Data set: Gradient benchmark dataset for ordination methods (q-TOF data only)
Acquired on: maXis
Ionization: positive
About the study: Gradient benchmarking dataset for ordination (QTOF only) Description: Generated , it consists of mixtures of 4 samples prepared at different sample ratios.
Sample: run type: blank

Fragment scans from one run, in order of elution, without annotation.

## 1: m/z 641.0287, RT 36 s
      m/z (Th) norm. int. [%]
=============================
       637.980              7
       603.030             17
       602.027            100
       600.012              5
       582.017             17
       581.960              6
       562.021              8
       539.999             13
       517.995             11
       331.950              7

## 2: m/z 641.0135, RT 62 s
      m/z (Th) norm. int. [%]
=============================
       641.015              5
       637.977              7
       619.969              5
       617.965              6
       603.032              9
       602.023            100
       582.016             14
       562.016              5
       540.012              4
       517.982              6
       455.990              9
       357.233              4
       355.219              4
       337.202              4
       330.947              4
       309.951              4
       288.929              4
       125.991              6

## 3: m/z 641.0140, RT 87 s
      m/z (Th) norm. int. [%]
=============================
       637.970              8
       617.997              4
       603.036             13
       602.024            100
       599.994              6
       582.007              9
       562.009              8
       540.001              9
       538.012              4
       521.970              4
       519.007              5
       518.003              9
       477.981              5
       455.980             10
       393.969              4
       373.960              4
       371.873              4
       138.989              4

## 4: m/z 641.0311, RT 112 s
      m/z (Th) norm. int. [%]
=============================
       637.966              8
       619.954              6
       604.035              9
       603.017             26
       602.023            100
       583.021              5
       582.021             14
       561.991              9
       541.999              6
       540.006             16
       517.998             12
       477.991              6
       455.988             11
       339.224              5
       311.948              7
       290.986              5
       290.928              5
       228.971              6

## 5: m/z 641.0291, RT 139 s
      m/z (Th) norm. int. [%]
=============================
       637.968              8
       622.036              5
       619.969              7
       617.957              7
       603.030             13
       602.021            100
       582.019             19
       540.008              8
       518.005              9
       455.994              5
       357.233              8
       337.207              5

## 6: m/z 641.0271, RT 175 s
      m/z (Th) norm. int. [%]
=============================
       637.964              6
       603.027              9
       602.025            100
       582.022             14
       562.009              5
       542.015              5
       539.996              7
       538.006             14
       522.012              5
       519.992              7
       519.022              5
       393.981              5
       339.224              6
       337.209             10
       292.926              5
       267.949              5
       226.989              6
       206.967              5

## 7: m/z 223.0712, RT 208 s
      m/z (Th) norm. int. [%]
=============================
       214.988             16
       210.012             17
       209.011            100
       208.979             16
       208.033             17
       207.034             61
       194.999             16
       191.001             71
       171.012             22
       169.032             43
       167.976             16
       164.942             17
       155.972             15
       104.059             15

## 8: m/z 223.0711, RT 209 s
      m/z (Th) norm. int. [%]
=============================
       217.001              9
       214.988             19
       211.010             11
       210.012             33
       209.013             71
       208.034             24
       207.033             57
       198.988              8
       197.012              8
       196.976             24
       192.999             13
       192.005             13
       191.001            100
       171.018             16
       169.037             62
       155.017              6
       151.026              9
       106.065              7

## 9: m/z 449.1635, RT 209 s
      m/z (Th) norm. int. [%]
=============================
       394.100              8
       393.090             48
       338.031             10
       337.025            100
       239.044              4
       227.048              7
       181.027              6
       175.015              8
       163.015              7
       147.118              5

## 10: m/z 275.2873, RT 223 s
      m/z (Th) norm. int. [%]
=============================
       257.266             22
       256.264            100
       231.237              6
       230.248             14
       213.927              5
       212.237             15
       106.084             29
       102.090             12
        88.075             11

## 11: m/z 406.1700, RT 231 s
      m/z (Th) norm. int. [%]
=============================
       357.230             12
       341.228              9
       339.221             26
       337.206             21
       321.220             15
       221.035             11
       143.053              8
       143.006             10
       121.061             60
       118.090              9
       113.024             10
       111.046             15
       106.069             12
       105.070            100
        93.069             13
        91.053             14

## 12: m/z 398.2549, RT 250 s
      m/z (Th) norm. int. [%]
=============================
       373.974             20
       355.169             12
       353.954             14
       339.223             34
       337.196             26
       311.944             17
       288.950             12
       287.955             14
       247.933             18
       232.924             10
       227.929             11
       212.907             13
       172.911              9
       151.982             22
       142.010             10
       133.970            100
       115.957             39
       113.963             10

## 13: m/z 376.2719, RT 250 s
      m/z (Th) norm. int. [%]
=============================
       358.234              7
       355.192             11
       337.207              9
       331.216             12
       313.196             12
       303.183             23
       302.187             73
       293.188             63
       292.201            100
       292.159             10
       275.176             39
       260.153              7
       219.113             18
       218.129             29
       210.109             11
       209.128             74
       208.141             12
       125.071              7

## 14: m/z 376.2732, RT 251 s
      m/z (Th) norm. int. [%]
=============================
       358.251             10
       303.191             15
       302.188            100
       294.196              5
       293.188             46
       292.202             93
       276.185              5
       275.174             34
       274.188              6
       219.114              8
       218.127             27
       210.114              7
       209.128             61
       208.144             21
       192.104              4
       191.118              8
       126.055              8
       125.070              4

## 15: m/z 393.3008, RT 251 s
      m/z (Th) norm. int. [%]
=============================
       378.255              3
       377.262             17
       376.259            100
       358.247              5
       303.194              5
       302.185             15
       293.189             12
       292.200              9
       275.181              4
       218.128              5
       209.124              8

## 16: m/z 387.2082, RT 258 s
      m/z (Th) norm. int. [%]
=============================
       360.277              4
       332.142              5
       331.135             25
       275.067             14
       231.079             19
       227.047             12
       193.025              7
       181.028              5
       176.017              8
       175.014            100
       147.119              6
       123.045              5
       119.083              6
       119.046              5
       115.080              6
        91.052              5

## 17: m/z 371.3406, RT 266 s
      m/z (Th) norm. int. [%]
=============================
       271.936              4
       269.267              9
       268.264            100
       268.228              7
       247.935              5

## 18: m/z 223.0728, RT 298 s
      m/z (Th) norm. int. [%]
=============================
       209.019             69
       208.024             28
       207.035            100
       190.999             79
       169.039             54
       156.035             28

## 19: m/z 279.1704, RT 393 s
      m/z (Th) norm. int. [%]
=============================
       215.916              3
       213.930              4
       210.922             10
       167.033              5
       150.026              7
       149.023            100
       122.034              4
       121.028             15

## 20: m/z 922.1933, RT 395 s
      m/z (Th) norm. int. [%]
=============================
       622.021              3
       302.148             13
       301.141            100
       245.081              4

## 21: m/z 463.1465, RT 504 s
      m/z (Th) norm. int. [%]
=============================
       355.069              7
       303.018              3
       301.061             12
       300.064             27
       299.061             92
       297.084              6
       287.005              4
       286.009              6
       285.010             11
       283.031             11
       281.048             13
       227.027             10
       226.046             24
       225.043            100
       224.061              8
       223.064             54
       207.033              7
       167.057              4

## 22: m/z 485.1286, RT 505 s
      m/z (Th) norm. int. [%]
=============================
       397.768             38
       303.061             52
       302.049             55
       301.063             87
       299.069             48
       236.021             37
       227.037            100
       226.053             37
       225.051             92
       223.060             35
       195.027             41

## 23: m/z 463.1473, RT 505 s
      m/z (Th) norm. int. [%]
=============================
       356.073              4
       355.073              6
       301.059              8
       300.063             21
       299.062             95
       285.011              9
       283.031             10
       281.049             12
       227.039             17
       226.044             20
       225.043            100
       224.064              8
       223.065             44
       207.032              6
       167.054              8

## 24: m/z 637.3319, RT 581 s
      m/z (Th) norm. int. [%]
=============================
       583.251              6
       582.248             36
       581.243            100
       527.191              4
       526.176             18
       525.182             54
       525.112              3
       470.121              4
       469.115             12
       469.076              4
       449.152              3
       394.091             17
       393.088             52
       338.026              4
       337.026             47
       295.111              6
       239.045              4
       147.116             11

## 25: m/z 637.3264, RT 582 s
      m/z (Th) norm. int. [%]
=============================
       583.251              5
       582.247             29
       581.242            100
       526.183             13
       525.180             43
       469.118              9
       394.090              9
       393.086             43
       338.028              6
       337.023             47
       295.109              3
       239.047              9
       147.116              7

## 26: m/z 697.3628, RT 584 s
      m/z (Th) norm. int. [%]
=============================
       660.292             22
       659.285            100
       659.198              5
       638.313              7
       637.309             10
       582.242              6
       581.244             26
       525.183              5
       393.096              3

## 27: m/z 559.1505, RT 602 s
      m/z (Th) norm. int. [%]
=============================
       355.076             60
       302.052             59
       301.062             54
       300.064             54
       279.162             48
       227.025             46
       225.047            100

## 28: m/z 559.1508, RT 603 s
      m/z (Th) norm. int. [%]
=============================
       361.032             39
       359.070             34
       358.074             73
       357.063             66
       356.074             47
       301.061             62
       301.029             33
       300.062             39
       299.061             85
       288.013             36
       285.004             31
       283.048             30
       268.987             32
       227.043             97
       226.044            100
       225.046             69
       224.061             40
       223.065             43

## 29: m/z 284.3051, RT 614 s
      m/z (Th) norm. int. [%]
=============================
       261.891             21
       256.892             43
       248.912             21
       246.906             53
       233.897             38
       230.860             24
       229.889             26
       228.892            100
       211.888             20
       200.201             45
       174.864             21
       135.116             43
       133.973             27
       130.126             30
       121.100             21
       118.962             25
       116.971             24
       102.092             35

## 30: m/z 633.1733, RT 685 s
      m/z (Th) norm. int. [%]
=============================
       631.508             34
       374.083             40
       357.071            100
       356.073             71
       299.055             72
       293.247             38
       286.017             49
       285.012             68
       244.118             41
       224.060             88
       184.884             57

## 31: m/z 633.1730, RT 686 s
      m/z (Th) norm. int. [%]
=============================
       373.091             20
       360.029             28
       359.063             21
       358.063             27
       357.065             62
       356.071             36
       355.067             34
       302.066             28
       301.062             68
       300.060             24
       299.061             45
       287.019             28
       286.009             55
       285.012             53
       227.047             27
       226.051             33
       225.053             86
       223.064            100

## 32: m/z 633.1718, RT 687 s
      m/z (Th) norm. int. [%]
=============================
       361.027             31
       360.034             16
       359.033             29
       358.070             33
       357.069            100
       356.069             54
       355.068             53
       301.060             45
       300.068             34
       299.063             42
       287.009             38
       286.007             25
       285.012             37
       227.045             30
       226.045             47
       225.060             71
       224.066             19
       223.065             61

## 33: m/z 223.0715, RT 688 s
      m/z (Th) norm. int. [%]
=============================
       211.014             20
       210.014             17
       209.012            100
       208.035             16
       207.031             80
       192.005             29
       191.001             75
       187.966             12
       171.012             15
       169.039             34
       155.975             30
       147.026             13
       146.940             21
       137.962             28
       133.963             15
       132.956             26

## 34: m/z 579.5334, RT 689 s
      m/z (Th) norm. int. [%]
=============================
       336.326              4
       320.288              5
       319.301              6
       302.285              7
       244.198              4
       227.184             17
       226.179            100
       220.907              4
       198.183             13
       180.172             14
       177.166              6
       173.132              4
       128.111              4
       124.111              6
       107.965              4
       107.085              4
       105.071              4

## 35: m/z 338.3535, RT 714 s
      m/z (Th) norm. int. [%]
=============================
       321.316             47
       303.304             46
       296.332             38
       149.132             60
       139.111             32
       135.116            100
       128.106             38
       125.095             52
       121.100             92
       114.090             77
       111.080             82
       109.100             69
       107.085             82
       100.074             66
        97.100             72
        97.063             67
        95.084             80
        93.069             43

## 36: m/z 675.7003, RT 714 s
      m/z (Th) norm. int. [%]
=============================
       339.347             22
       338.343            100
       322.322              6
       321.316             31
       304.307              5
       303.307             18
       254.248              4
       240.233              4
       226.218              4
       198.186              4
       170.153              4
       163.149              4
       153.128              4
       149.132              5
       135.117              6
       121.101              4
       114.092              4
        97.100              4

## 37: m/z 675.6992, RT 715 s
      m/z (Th) norm. int. [%]
=============================
       339.345             24
       338.341            100
       322.318              8
       321.315             31
       304.308              4
       303.304             21
       226.217              5
       212.200              5
       198.185              4
       163.147              5
       156.138              4
       149.132              7
       135.116              8
       128.107              4
       121.101              5
       114.090              4
       111.115              5
        97.100              4

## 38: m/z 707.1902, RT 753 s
      m/z (Th) norm. int. [%]
=============================
       597.489            100
       595.464             77
       573.523             41
       362.026             37
       361.033             39
       357.070             86
       300.054             41
       285.013             67
       281.038             38
       134.982             71

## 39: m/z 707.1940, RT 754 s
      m/z (Th) norm. int. [%]
=============================
       598.514             23
       597.484             35
       595.464             35
       576.507             24
       373.111             27
       362.027             36
       361.028             49
       360.036             29
       359.026             38
       357.068            100
       356.071             70
       355.064             41
       301.061             33
       299.061             56
       298.095             23
       226.039             26
       223.064             42
       134.982             39

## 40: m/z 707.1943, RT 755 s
      m/z (Th) norm. int. [%]
=============================
       431.087             28
       361.027             41
       360.031             33
       359.028             43
       358.071             30
       357.069            100
       356.069             66
       355.069             67
       301.057             49
       300.065             44
       299.063             68
       287.011             38
       285.014             33
       225.059             36
       225.044             33
       224.067             29
       223.064             32
       167.055             23

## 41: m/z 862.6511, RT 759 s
      m/z (Th) norm. int. [%]
=============================
       522.513              5
       521.511             17
       520.506             29
       502.502              9
       385.188              4
       284.814              5
       282.283             12
       266.279              4
       265.270             29
       264.270            100
       208.915              5
       190.900              5
       184.877              4
        99.044              5

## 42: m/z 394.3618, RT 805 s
      m/z (Th) norm. int. [%]
=============================
       323.259             16
       322.251             83
       134.095            100

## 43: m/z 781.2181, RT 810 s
      m/z (Th) norm. int. [%]
=============================
       374.102             29
       362.030             36
       361.025             40
       360.988             31
       359.022             30
       358.063             26
       357.064            100
       356.068             31
       355.067             35
       351.719             36
       303.009             23
       301.057             50
       299.059             32
       285.011             29
       226.041             29
       225.044             25
       190.902             23
       184.070             23

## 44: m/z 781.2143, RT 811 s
      m/z (Th) norm. int. [%]
=============================
       431.089             27
       373.096             21
       372.104             32
       371.103             40
       361.027             43
       360.028             29
       359.032             25
       358.065             33
       357.067            100
       356.070             60
       355.072             66
       301.060             54
       300.059             55
       299.064             51
       286.012             26
       285.007             23
       225.044             52
       223.062             55

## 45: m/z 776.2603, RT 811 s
      m/z (Th) norm. int. [%]
=============================
       430.091             10
       429.089             20
       373.087             12
       371.101             32
       360.028             12
       359.030             42
       357.067             14
       356.071             22
       355.070            100
       301.061             13
       300.063             18
       299.061             61
       297.081             11
       285.008             29
       281.051             13
       225.042             17
       223.065             39
       167.055             14

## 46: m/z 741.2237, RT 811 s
      m/z (Th) norm. int. [%]
=============================
       429.089              9
       415.036             19
       361.028              8
       360.030             14
       359.029             50
       355.069             18
       344.978             12
       301.060              9
       300.064             20
       299.062            100
       285.008              8
       281.051             17
       240.095              8
       239.095             37
       226.040              8
       225.044             29
       167.055             44
       149.044             14

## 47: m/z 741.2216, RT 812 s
      m/z (Th) norm. int. [%]
=============================
       416.036              8
       415.038             20
       360.030             20
       359.029             52
       355.069             18
       344.977             17
       341.020             10
       301.057              9
       300.062             34
       299.062            100
       285.009             14
       281.051             16
       240.097              7
       239.095             34
       225.043             32
       168.055              8
       167.055             51
       149.044             13

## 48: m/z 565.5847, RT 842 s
      m/z (Th) norm. int. [%]
=============================
       547.558              5
       328.343              7
       327.333             23
       311.314             26
       310.311            100
       309.327             13
       309.289              4
       299.306              7
       284.291              5
       283.282             23
       282.279             96
       282.222              4
       281.297             17

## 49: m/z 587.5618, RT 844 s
      m/z (Th) norm. int. [%]
=============================
       586.047             41
       558.018            100
       475.991             17
       188.013             15

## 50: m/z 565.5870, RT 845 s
      m/z (Th) norm. int. [%]
=============================
       328.342              5
       327.333             16
       311.314             24
       310.309            100
       309.324             15
       300.306              5
       299.307             16
       284.282              5
       283.282             26
       282.279             97
       281.294             18

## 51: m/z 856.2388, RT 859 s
      m/z (Th) norm. int. [%]
=============================
       431.088             21
       373.100             34
       372.103             24
       371.103             33
       362.027             26
       361.026             23
       360.032             26
       359.068             29
       359.027             38
       358.073             46
       357.064            100
       356.071             67
       355.070             91
       301.060             22
       300.064             25
       299.062             54
       285.012             26
       223.064             31

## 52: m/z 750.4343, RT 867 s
      m/z (Th) norm. int. [%]
=============================
       712.380             10
       711.378             45
       710.385             47
       709.381            100
       654.314              5
       307.153              4
       217.203              4
       197.077              4
       194.122              3
       125.016              3

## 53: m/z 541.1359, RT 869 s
      m/z (Th) norm. int. [%]
=============================
       539.347             14
       347.982             12
       312.319             12
       311.291            100
       301.064             24
       300.063             25
       284.293             45
       283.275             38
       274.277             15
       257.274             23
       256.267             75
       229.006             21
       228.070             15
       227.037             16
       165.051             13

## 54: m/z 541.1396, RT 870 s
      m/z (Th) norm. int. [%]
=============================
       312.296             28
       311.289             98
       301.062             44
       284.290             44
       284.267             31
       283.276             48
       282.280             48
       282.060             31
       262.013             18
       257.266             28
       256.262            100
       193.086             20
       173.008             19
       137.057             19
        95.087             18
        88.078             19
        81.069             18

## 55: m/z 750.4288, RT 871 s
      m/z (Th) norm. int. [%]
=============================
       713.380              3
       712.379             12
       711.375             53
       710.383             35
       709.378            100

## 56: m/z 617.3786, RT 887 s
      m/z (Th) norm. int. [%]
=============================
       558.011             51
       540.004             74
       477.987             30
       455.999             30
       415.971             23
       413.975             33
       351.124             34
       336.106             25
       309.110             23
       259.169             28
       220.178             31
       219.176            100

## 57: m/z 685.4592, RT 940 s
      m/z (Th) norm. int. [%]
=============================
       685.432            100

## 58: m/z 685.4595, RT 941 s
      m/z (Th) norm. int. [%]
=============================
       685.433            100

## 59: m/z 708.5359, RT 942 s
      m/z (Th) norm. int. [%]
=============================
       665.454              4
       664.458             34
       663.456             53
       609.399             11
       608.394             38
       607.393            100
       553.336              4
       552.330             46
       551.328             95
       551.260              5
       497.273              9
       496.269             34
       495.265             98
       440.205              7
       439.203             30
       383.137              3

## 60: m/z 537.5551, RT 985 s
      m/z (Th) norm. int. [%]
=============================
       311.298              6
       300.307              4
       299.309             16
       284.289              6
       283.282             15
       282.280            100
       282.239              3
       281.294             13
       256.264              4
